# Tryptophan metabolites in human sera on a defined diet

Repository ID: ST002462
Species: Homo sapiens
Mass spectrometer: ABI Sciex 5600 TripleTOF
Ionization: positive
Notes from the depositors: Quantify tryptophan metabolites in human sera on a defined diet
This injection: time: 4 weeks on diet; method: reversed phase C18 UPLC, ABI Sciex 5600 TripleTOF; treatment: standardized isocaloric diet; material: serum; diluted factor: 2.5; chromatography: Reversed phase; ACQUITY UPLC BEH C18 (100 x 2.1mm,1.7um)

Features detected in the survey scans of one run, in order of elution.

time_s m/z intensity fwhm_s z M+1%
789 362.312 3.3e2 51 - -
789 383.350 3.0e2 11 - -
789 436.336 2.3e2 16 - -
789 311.164 2.2e2 28 - -
789 247.195 1.6e2 18 - -
791 414.410 7.6e2 9 - -
791 370.299 4.1e2 11 - -
791 237.174 2.7e2 30 - -
791 279.126 2.7e2 195 - -
791 331.189 2.5e2 16 - -
791 425.818 2.5e2 18 - -
791 444.852 2.1e2 18 - -
791 263.191 1.5e2 16 - -
791 334.351 1.5e2 18 - -
791 256.292 1.4e2 18 - -
791 307.191 1.2e2 18 - -
794 219.198 6.3e2 14 - -
794 459.236 4.7e2 16 - -
794 199.190 1.9e2 16 - -
796 241.207 6.3e2 30 - -
796 213.172 6.2e2 14 - -
796 359.267 4.7e2 14 - -
796 351.218 4.2e2 14 - -
796 343.231 3.1e2 18 - -
796 377.316 2.3e2 14 - -
796 321.243 2.1e2 51 - -
796 409.304 2.1e2 18 - -
796 300.327 2.0e2 28 - -
796 419.295 1.9e2 32 - -
796 123.093 1.3e2 23 - -
798 381.277 7.3e2 21 - -
798 309.241 4.3e2 30 - -
798 479.319 4.0e2 16 - -
798 445.382 3.0e2 7 - -
798 278.245 2.2e2 14 - -
798 421.384 2.1e2 14 - -
798 435.290 1.8e2 21 - -
798 215.149 1.4e2 23 - -
800 243.238 6.3e2 9 - -
800 221.177 5.4e2 12 - -
800 478.390 2.7e2 16 - -
803 470.426 6.4e2 9 - -
803 285.238 5.0e2 25 - -
803 281.280 4.4e2 30 - -
803 367.344 3.0e2 34 - -
803 307.224 2.8e2 64 - -
803 431.442 2.7e2 16 - -
803 385.389 2.4e2 28 - -
803 341.352 2.3e2 14 - -
803 291.229 2.2e2 23 - -
803 414.283 2.0e2 12 - -
803 259.197 1.7e2 32 - -
805 451.863 7.9e2 11 - -
805 473.877 7.3e2 14 - -
805 476.859 7.1e2 14 - -
805 465.365 6.7e2 18 - -
805 495.893 6.1e2 9 - -
805 263.231 5.2e2 9 - -
805 445.389 5.0e2 23 - -
805 383.353 4.4e2 14 - -
805 499.383 4.0e2 14 - -
805 298.311 3.8e2 11 - -
805 385.355 3.1e2 37 - -
805 371.363 3.1e2 34 - -
805 487.884 3.0e2 16 - -
805 323.259 2.5e2 32 - -
805 477.388 2.5e2 18 - -
805 172.151 2.4e2 51 - -
805 355.232 2.4e2 14 - -
805 444.351 2.3e2 23 - -
805 415.404 1.1e2 18 - -
807 447.402 7.5e2 16 1 43
807 409.367 7.3e2 9 - -
807 384.369 2.8e2 28 - -
807 481.301 1.6e2 16 - -
807 310.240 1.4e2 23 - -
810 441.352 8.3e2 39 - -
810 347.263 5.8e2 14 - -
810 421.334 5.6e2 18 - -
810 407.828 5.6e2 11 - -
810 299.329 5.3e2 30 - -
810 366.341 5.2e2 16 - -
810 429.386 4.9e2 14 - -
810 277.248 4.4e2 34 - -
810 370.220 4.2e2 11 - -
810 449.306 3.5e2 16 - -
810 312.291 3.4e2 30 - -
810 255.262 3.2e2 11 - -
810 409.308 2.8e2 18 - -
810 361.283 2.4e2 9 - -
810 399.819 2.3e2 28 - -
810 469.389 2.0e2 16 - -
810 273.202 1.6e2 16 - -
810 437.406 1.4e2 16 - -
810 179.162 1.3e2 9 - -
810 293.209 1.3e2 16 - -
810 235.231 1.1e2 11 - -
812 375.335 7.4e2 21 - -
812 251.193 6.7e2 11 - -
812 211.134 5.0e2 9 - -
812 359.334 3.9e2 25 - -
812 447.328 3.4e2 9 - -
812 297.278 3.4e2 11 - -
812 344.357 2.8e2 18 - -
812 389.309 2.4e2 34 - -
814 366.276 7.0e2 11 - -
814 311.259 2.9e2 18 - -
817 423.401 5.7e2 12 - -
817 364.328 5.5e2 25 - -
817 335.262 5.3e2 55 - -
817 405.385 5.1e2 25 - -
817 212.224 4.5e2 14 - -
817 489.419 4.5e2 21 - -
817 449.418 4.2e2 64 - -
817 473.411 3.9e2 28 - -
817 355.284 3.2e2 14 - -
817 333.245 3.0e2 46 - -
817 299.293 2.9e2 21 - -
817 430.343 2.8e2 14 - -
817 467.431 2.7e2 23 - -
817 493.370 2.5e2 32 - -
817 378.309 2.4e2 28 - -
817 289.285 2.2e2 9 - -
817 283.295 2.0e2 39 - -
817 407.332 1.9e2 16 - -
817 435.329 1.7e2 25 - -
817 282.282 1.6e2 41 - -
817 403.408 1.4e2 11 - -
817 263.194 1.4e2 18 - -
817 323.296 1.2e2 14 - -
819 337.313 6.7e2 25 - -
819 340.325 3.8e2 32 - -
819 255.225 3.7e2 34 - -
819 365.237 3.3e2 12 - -
819 449.346 3.2e2 32 - -
819 445.423 2.7e2 34 - -
819 305.247 2.0e2 25 - -
821 484.381 6.6e2 16 - -
821 494.892 4.1e2 14 - -
821 439.362 4.1e2 16 - -
821 491.913 2.8e2 11 - -
821 234.117 1.4e2 14 - -
823 428.341 8.4e2 9 2 47
823 339.326 7.7e2 37 2 36
823 417.347 6.7e2 7 - -
823 261.176 5.5e2 28 - -
823 469.894 3.1e2 11 - -
823 197.174 3.0e2 21 - -
823 417.389 3.0e2 18 - -
823 173.150 2.8e2 14 - -
823 214.203 2.3e2 11 - -
823 324.329 2.2e2 18 - -
823 145.136 1.8e2 44 - -
823 189.169 1.7e2 18 - -
823 407.326 1.3e2 16 - -
826 211.192 7.8e2 11 - -
826 351.255 7.2e2 23 - -
826 198.207 6.2e2 9 - -
826 193.179 6.2e2 11 - -
826 266.203 6.2e2 11 - -
826 175.166 5.5e2 9 - -
826 415.369 5.3e2 14 1 40
826 209.177 5.2e2 14 - -
826 463.395 5.1e2 16 - -
826 431.436 4.7e2 14 - -
826 165.182 3.9e2 7 - -
826 163.165 3.9e2 9 - -
826 179.198 3.8e2 21 - -
826 343.372 3.7e2 21 - -
826 181.178 3.6e2 14 - -
826 425.863 3.3e2 11 - -
826 424.333 3.0e2 16 - -
826 239.264 2.8e2 44 - -
826 491.433 2.5e2 21 - -
826 135.130 2.4e2 25 - -
826 395.328 2.4e2 18 - -
826 444.361 2.3e2 16 - -
826 310.274 2.0e2 37 - -
826 382.490 1.9e2 16 - -
826 394.311 1.8e2 18 - -
826 121.112 1.4e2 23 - -
828 237.211 4.4e2 9 - -
830 270.310 1.2e2 55 - -
833 255.261 7.4e2 14 - -
833 351.328 6.8e2 34 - -
833 384.308 5.6e2 9 - -
833 414.839 5.2e2 9 - -
833 484.373 4.7e2 12 - -
833 237.247 4.5e2 14 - -
833 486.364 3.3e2 16 - -
833 392.822 3.2e2 14 - -
833 371.209 3.2e2 21 - -
833 377.313 1.9e2 18 - -
833 391.294 1.2e2 18 - -
835 467.324 6.9e2 14 - -
835 479.322 5.1e2 12 - -
835 341.350 4.2e2 14 - -
835 433.421 4.0e2 16 1 43
835 436.396 3.4e2 71 - -
835 495.465 3.4e2 21 - -
